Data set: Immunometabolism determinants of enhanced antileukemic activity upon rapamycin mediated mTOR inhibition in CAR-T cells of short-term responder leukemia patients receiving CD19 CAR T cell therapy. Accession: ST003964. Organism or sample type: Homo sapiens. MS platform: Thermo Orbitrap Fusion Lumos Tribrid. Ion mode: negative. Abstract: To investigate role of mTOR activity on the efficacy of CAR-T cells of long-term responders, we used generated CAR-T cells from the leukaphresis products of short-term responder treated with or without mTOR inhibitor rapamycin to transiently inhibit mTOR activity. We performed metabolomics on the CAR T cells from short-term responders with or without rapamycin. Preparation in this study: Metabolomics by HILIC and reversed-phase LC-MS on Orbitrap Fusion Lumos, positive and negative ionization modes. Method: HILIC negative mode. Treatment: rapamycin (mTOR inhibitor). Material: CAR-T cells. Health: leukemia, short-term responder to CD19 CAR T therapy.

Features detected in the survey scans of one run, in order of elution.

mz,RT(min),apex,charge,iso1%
209.0334,10.65,1.4e5,-,-
170.0071,10.65,1.2e5,-,-
232.9790,10.65,1.2e5,-,-
88.0040,10.65,1.1e5,-,-
236.0539,10.65,9.0e4,-,-
334.0134,10.65,7.5e4,-,-
227.0440,10.65,6.9e4,-,-
358.9461,10.65,5.8e4,-,-
99.0088,10.65,5.8e4,-,-
314.9281,10.65,5.7e4,-,-
198.9908,10.65,5.3e4,-,-
440.9493,10.65,5.0e4,-,-
355.9956,10.65,4.8e4,-,-
345.0157,10.65,4.5e4,-,-
292.9459,10.65,4.2e4,-,-
116.0354,10.66,3.5e5,1,4
96.9763,10.66,1.6e5,-,-
154.9474,10.66,1.6e5,-,-
121.0296,10.66,1.5e5,-,-
98.9720,10.66,1.4e5,-,-
98.0248,10.66,1.3e5,-,-
123.9020,10.66,1.2e5,-,-
72.9931,10.66,1.0e5,-,-
198.0384,10.66,9.2e4,-,-
173.9575,10.66,8.1e4,1,15
174.9544,10.66,6.8e4,-,-
292.8915,10.66,5.2e4,-,-
197.9632,10.66,4.7e4,-,-
233.9242,10.66,4.6e4,-,-
144.0301,10.66,4.1e4,-,-
389.0356,10.67,4.2e5,1,14
210.0384,10.67,3.5e5,1,7
213.0129,10.67,2.5e5,-,-
471.0387,10.67,2.2e5,-,-
553.0422,10.67,1.2e5,-,-
117.0194,10.67,9.6e4,-,-
374.0447,10.67,5.9e4,-,-
302.0995,10.67,5.2e4,-,-
635.0452,10.67,5.0e4,-,-
391.0453,10.68,3.2e5,-,-
473.0482,10.68,1.5e5,-,-
376.0541,10.68,6.7e4,-,-
279.0599,10.68,4.4e4,-,-
292.0416,10.68,4.2e4,-,-
143.0263,10.69,2.2e5,-,-
294.0510,10.70,2.1e5,-,-
460.0671,10.70,1.9e5,1,14
159.0663,10.70,7.1e4,-,-
626.0833,10.70,4.7e4,-,-
119.6250,10.70,4.7e4,-,-
218.9428,10.70,4.3e4,-,-
76.0483,10.71,3.0e5,1,8
416.1030,10.71,1.8e5,1,17
220.9697,10.71,1.3e5,-,-
604.1014,10.71,8.5e4,-,-
438.0849,10.71,7.2e4,1,13
101.0213,10.71,6.0e4,-,-
122.4873,10.71,5.8e4,-,-
305.0405,10.71,4.4e4,-,-
264.0719,10.72,3.3e5,-,-
290.0038,10.72,2.5e5,-,-
431.0939,10.72,2.4e5,1,14
118.0260,10.72,1.9e5,-,-
575.1281,10.72,1.0e5,1,15
286.0538,10.72,7.8e4,-,-
641.0747,10.72,7.7e4,-,-
648.0657,10.72,7.0e4,-,-
263.0656,10.72,6.5e4,-,-
119.6270,10.72,5.7e4,-,-
281.0520,10.72,5.1e4,-,-
372.0380,10.72,4.8e4,-,-
268.0412,10.72,4.5e4,-,-
475.0580,10.73,4.0e5,1,13
597.1106,10.73,2.5e5,1,19
619.0927,10.73,2.2e5,1,19
308.0359,10.73,1.4e5,-,-
115.0402,10.73,1.3e5,-,-
325.0161,10.73,1.1e5,-,-
261.0531,10.73,9.8e4,1,22
394.0197,10.73,8.4e4,-,-
204.0509,10.73,7.3e4,-,-
452.0697,10.73,5.2e4,-,-
75.0421,10.73,5.2e4,-,-
408.1059,10.73,4.2e4,-,-
350.0558,10.73,4.2e4,-,-
228.0040,10.74,4.9e4,-,-
202.0414,10.74,4.5e4,-,-
391.0453,10.76,3.8e5,1,11
295.0096,10.76,8.1e4,-,-
557.0611,10.76,6.2e4,-,-
241.0034,10.76,4.4e4,-,-
389.0358,10.77,4.0e5,1,14
473.0484,10.77,2.0e5,1,20
555.0517,10.77,8.0e4,-,-
323.0066,10.77,4.3e4,-,-
471.0389,10.78,1.8e5,1,21
553.0424,10.78,8.9e4,-,-
85.0043,10.79,3.4e5,-,-
124.0073,10.79,2.2e5,-,-
116.9725,10.79,1.1e5,-,-
237.0915,10.79,1.1e5,-,-
208.9345,10.79,9.4e4,-,-
209.0043,10.79,7.3e4,-,-
292.9459,10.79,6.2e4,-,-
250.9816,10.79,5.8e4,-,-
119.9470,10.79,4.5e4,-,-
286.9120,10.79,4.1e4,-,-
75.0087,10.80,2.8e5,-,-
469.0296,10.80,2.6e5,1,16
96.9763,10.80,2.6e5,-,-
98.9719,10.80,2.4e5,-,-
141.0234,10.80,2.0e5,-,-
154.9474,10.80,1.9e5,-,-
121.0298,10.80,1.4e5,-,-
232.9790,10.80,1.4e5,-,-
174.9541,10.80,1.1e5,-,-
292.8916,10.80,8.9e4,-,-
233.9242,10.80,6.9e4,-,-
154.9962,10.80,6.3e4,-,-
276.9430,10.80,6.0e4,-,-
141.0292,10.80,5.6e4,-,-
234.9213,10.80,5.5e4,-,-
334.9386,10.80,5.2e4,-,-
114.9362,10.80,5.0e4,-,-
206.1249,10.80,4.4e4,-,-
197.9939,10.80,4.1e4,-,-
232.9247,10.80,4.7e5,-,-
196.9943,10.80,4.1e5,-,-
87.0088,10.80,2.9e5,1,7
143.9913,10.80,2.7e5,-,-
256.9611,10.80,1.9e5,-,-
254.9610,10.80,1.7e5,-,-
291.0074,10.80,1.6e5,-,-
156.9975,10.80,1.4e5,-,-
551.0331,10.80,1.3e5,1,18
373.0106,10.80,1.2e5,-,-
221.0307,10.80,1.1e5,-,-
358.9463,10.80,1.0e5,-,-
173.9575,10.80,9.5e4,1,17
157.9707,10.80,9.0e4,-,-
314.9283,10.80,8.4e4,-,-
440.9495,10.80,7.9e4,-,-
141.0273,10.80,7.0e4,-,-
310.9022,10.80,6.5e4,-,-
198.9905,10.80,5.7e4,-,-
197.9632,10.80,5.7e4,-,-
336.9644,10.80,5.4e4,-,-
455.0140,10.80,5.3e4,-,-
522.9526,10.80,5.1e4,-,-
112.9898,10.80,4.5e4,-,-
72.9931,10.81,1.8e5,-,-
94.9806,10.81,1.6e5,-,-
141.0105,10.81,1.3e5,-,-
222.0554,10.81,9.7e4,-,-
194.9887,10.81,8.9e4,-,-
236.9528,10.81,7.4e4,-,-
299.0062,10.81,5.9e4,-,-
278.0005,10.81,5.2e4,-,-
287.0601,10.83,3.8e5,-,-
421.0716,10.83,1.7e5,-,-
141.0107,10.83,1.5e5,-,-
419.0622,10.83,9.3e4,-,-
483.1024,10.84,2.2e5,-,-
505.0844,10.84,1.5e5,-,-
264.0718,10.84,1.1e5,-,-
338.0638,10.84,5.8e4,-,-
355.0426,10.84,4.7e4,-,-
513.1286,10.85,3.5e5,1,5
257.0192,10.85,7.2e4,-,-
316.0822,10.85,6.2e4,-,-
679.1452,10.85,5.7e4,-,-
217.0268,10.85,5.3e4,-,-
512.1247,10.85,4.7e4,-,-
220.9698,10.85,4.4e4,-,-
290.0038,10.86,3.6e5,-,-
535.1106,10.86,2.2e5,-,-
87.0637,10.86,1.6e5,-,-
76.0484,10.86,1.4e5,-,-
261.0530,10.86,1.1e5,-,-
118.0258,10.86,1.0e5,-,-
709.1720,10.86,7.8e4,-,-
371.0989,10.86,7.1e4,-,-
731.1536,10.86,4.3e4,-,-
119.0322,10.87,2.6e5,-,-
294.1003,10.87,1.3e5,-,-
258.0303,10.87,1.0e5,-,-
349.1170,10.87,8.7e4,-,-
85.0481,10.87,6.9e4,-,-
327.1351,10.87,6.4e4,-,-
233.0739,10.88,4.3e5,-,-
346.1095,10.88,4.0e5,-,-
324.1275,10.88,3.6e5,-,-
172.0494,10.88,3.0e5,-,-
105.0743,10.88,2.6e5,-,-
229.0481,10.88,1.9e5,-,-
250.9960,10.88,1.8e5,-,-
133.0602,10.88,1.5e5,-,-
99.0088,10.88,1.3e5,-,-
542.1517,10.88,1.2e5,-,-
149.0644,10.88,1.0e5,-,-
363.0870,10.88,9.7e4,-,-
150.8154,10.88,7.4e4,-,-
717.2155,10.88,6.8e4,-,-
419.6668,10.88,6.1e4,-,-
559.1255,10.88,5.5e4,-,-
149.0955,10.88,5.3e4,-,-
153.0842,10.88,5.0e4,-,-
341.0952,10.88,4.9e4,-,-
265.0639,10.88,4.3e4,-,-
368.0914,10.89,4.4e5,-,-
116.9286,10.89,3.4e5,-,-
72.9931,10.89,1.7e5,-,-
739.1980,10.89,1.7e5,-,-
385.0688,10.89,1.5e5,-,-
287.0456,10.89,1.5e5,-,-
291.0794,10.89,1.3e5,-,-
189.0266,10.89,9.5e4,-,-
564.1339,10.89,8.7e4,-,-
247.0531,10.89,8.6e4,-,-
761.1800,10.89,8.0e4,-,-
201.9972,10.89,7.6e4,-,-
209.0293,10.89,7.0e4,-,-
271.0297,10.89,6.0e4,-,-
402.0333,10.89,5.8e4,-,-
581.1109,10.89,5.3e4,-,-
175.0571,10.89,5.2e4,-,-
313.0612,10.89,4.7e4,-,-
231.0114,10.89,4.5e4,-,-
96.9763,10.90,1.8e5,-,-
194.9058,10.90,1.7e5,-,-
451.0981,10.90,1.7e5,-,-
254.0524,10.90,5.9e4,-,-
264.0660,10.90,5.6e4,-,-
201.0772,10.90,4.3e4,-,-
337.0590,10.91,3.2e5,-,-
85.0044,10.91,2.4e5,-,-
172.9579,10.91,2.1e5,-,-
607.1944,10.91,1.7e5,-,-
629.1763,10.91,1.2e5,-,-
232.9249,10.91,1.1e5,-,-
419.0622,10.91,1.0e5,-,-
325.0360,10.91,8.2e4,-,-
208.9346,10.91,6.6e4,-,-
533.1017,10.91,5.6e4,-,-
432.1302,10.91,4.2e4,-,-
381.1251,10.92,1.9e5,-,-
115.0401,10.92,1.8e5,-,-
515.1366,10.92,1.5e5,-,-
693.2142,10.92,1.3e5,-,-
410.1483,10.92,4.9e4,-,-
671.2329,10.93,1.3e5,-,-
99.0452,10.93,5.9e4,-,-
377.1001,10.93,5.8e4,-,-
114.9361,10.93,4.7e4,-,-
145.0507,10.94,4.8e5,-,-
131.0350,10.94,2.4e5,-,-
94.9807,10.94,1.5e5,-,-
423.0931,10.94,4.5e4,-,-
389.1695,10.95,4.9e5,-,-
757.2531,10.95,1.8e5,1,30
406.0508,10.95,1.2e5,-,-
466.0719,10.95,9.0e4,-,-
233.2147,10.95,7.3e4,-,-
103.0037,10.95,6.8e4,-,-
285.9786,10.95,5.6e4,-,-
417.3223,10.95,5.1e4,-,-
240.0033,10.95,4.7e4,-,-
513.1462,10.95,4.7e4,-,-
337.0165,10.95,4.5e4,-,-
240.0833,10.95,4.3e4,-,-
195.0449,10.96,3.0e5,-,-
158.9391,10.96,1.6e5,-,-
735.2721,10.96,1.5e5,1,34
79.9553,10.96,9.4e4,-,-
245.9836,10.96,8.8e4,-,-
335.0680,10.96,7.6e4,-,-
185.0820,10.96,4.4e4,-,-
111.0088,10.96,4.3e4,-,-
105.0194,10.96,4.2e4,-,-
191.0198,10.97,2.2e5,-,-
171.0663,10.97,2.1e5,-,-
285.9997,10.97,1.3e5,-,-
233.2195,10.97,6.1e4,-,-
83.0503,10.97,5.9e4,-,-
241.0601,10.97,5.6e4,-,-
93.9725,10.97,4.5e4,-,-
167.0324,10.97,4.4e4,-,-
157.0505,10.97,4.4e4,-,-
375.1262,10.98,2.6e5,-,-
129.0557,10.98,1.7e5,-,-
449.1748,10.98,1.2e5,-,-
235.0224,10.98,8.3e4,-,-
127.0765,10.98,5.2e4,-,-
165.0194,10.98,5.2e4,-,-
341.9660,10.98,5.1e4,-,-
123.9020,10.99,1.5e5,-,-
235.0762,10.99,6.0e4,-,-
122.9758,11.00,2.9e5,-,-
579.1756,11.00,2.4e5,1,23
489.0343,11.00,1.9e5,-,-
121.0296,11.00,1.8e5,-,-
661.1789,11.00,1.2e5,-,-
403.1393,11.00,7.8e4,-,-
267.0654,11.00,7.5e4,-,-
335.0757,11.00,6.9e4,-,-
471.1569,11.00,4.5e4,-,-
231.0880,11.00,4.2e4,-,-
137.0244,11.00,4.2e4,-,-
85.0044,11.01,3.1e5,-,-
483.1007,11.01,2.9e5,1,18
87.0088,11.01,2.7e5,-,-
94.9807,11.01,1.9e5,-,-
287.0520,11.01,1.8e5,-,-
453.1038,11.01,1.8e5,-,-
333.0740,11.01,1.7e5,-,-
115.0401,11.01,1.7e5,-,-
297.0470,11.01,9.5e4,-,-
111.0201,11.01,9.2e4,-,-
125.9000,11.01,7.1e4,-,-
259.0731,11.01,7.1e4,-,-
305.0787,11.01,5.9e4,-,-
295.0501,11.02,2.4e5,-,-
565.1041,11.02,1.2e5,-,-
647.1079,11.02,4.3e4,-,-
72.9931,11.03,2.7e5,-,-
124.1219,11.04,2.1e5,-,-
141.0234,11.04,1.3e5,-,-
124.0074,11.04,6.2e4,-,-
225.0295,11.04,5.5e4,-,-
116.9724,11.05,7.8e4,-,-
250.0866,11.06,4.5e5,1,8
141.0111,11.06,1.1e5,-,-
332.0899,11.06,7.2e4,-,-
141.0107,11.07,1.3e5,-,-
195.0445,11.07,3.3e5,1,5
143.9914,11.07,1.6e5,-,-
194.9887,11.07,6.4e4,-,-
387.0262,11.08,3.8e5,-,-
291.0075,11.08,1.2e5,-,-
197.9632,11.08,6.7e4,-,-
209.0043,11.08,5.8e4,-,-
154.9962,11.08,5.2e4,-,-
224.0233,11.08,5.1e4,-,-
551.0325,11.08,4.8e4,-,-
116.9286,11.09,3.1e5,-,-
469.0292,11.09,1.3e5,1,16
373.0105,11.09,9.6e4,-,-
440.9492,11.10,1.1e5,-,-
522.9523,11.10,5.6e4,-,-
118.9696,11.10,5.2e4,-,-
123.9021,11.11,1.3e5,-,-
157.9707,11.13,9.3e4,-,-
206.0604,11.14,1.6e5,-,-
85.0044,11.16,3.8e5,-,-
94.9807,11.18,2.1e5,-,-
358.9461,11.19,2.0e5,-,-
418.9675,11.19,6.6e4,-,-
500.9162,11.19,5.6e4,-,-
200.9863,11.21,1.3e5,1,12
194.9399,11.21,5.2e4,-,-
157.0143,11.22,5.2e4,-,-
381.0093,11.22,5.1e4,-,-
440.8949,11.22,4.7e4,-,-
358.8919,11.23,6.6e4,-,-
235.0201,11.23,4.2e4,-,-
121.0296,11.24,1.6e5,-,-
418.9131,11.24,9.9e4,1,23
114.9206,11.24,4.1e4,-,-
96.9763,11.25,3.9e5,-,-
116.9286,11.25,3.5e5,-,-
478.9342,11.25,4.2e4,-,-
276.9429,11.26,1.7e5,-,-
116.9725,11.27,1.7e5,-,-
119.9470,11.27,8.5e4,-,-
243.0095,11.27,7.2e4,-,-
220.0761,11.28,1.2e5,-,-
141.0110,11.28,8.9e4,-,-
141.0213,11.31,9.8e4,-,-
170.0435,11.31,5.2e4,-,-
88.0404,11.32,2.9e5,-,-
87.0088,11.32,2.2e5,-,-
130.0621,11.33,1.4e5,-,-
141.0247,11.33,8.9e4,-,-
212.0653,11.34,3.9e5,1,6
294.0683,11.34,8.3e4,-,-
376.0716,11.34,5.4e4,-,-
283.1137,11.34,4.5e4,-,-
121.0295,11.35,1.6e5,-,-
130.0510,11.35,9.4e4,-,-
226.0850,11.36,5.6e4,-,-
300.1218,11.37,6.8e4,-,-
141.0118,11.38,8.9e4,-,-
251.0707,11.38,4.5e4,-,-
115.0401,11.43,1.8e5,-,-
167.0496,11.43,1.5e5,-,-
275.0684,11.44,3.2e5,1,9
278.0428,11.44,1.2e5,-,-
367.0305,11.44,1.2e5,1,16
357.0716,11.44,5.1e4,-,-
87.0088,11.46,2.2e5,-,-
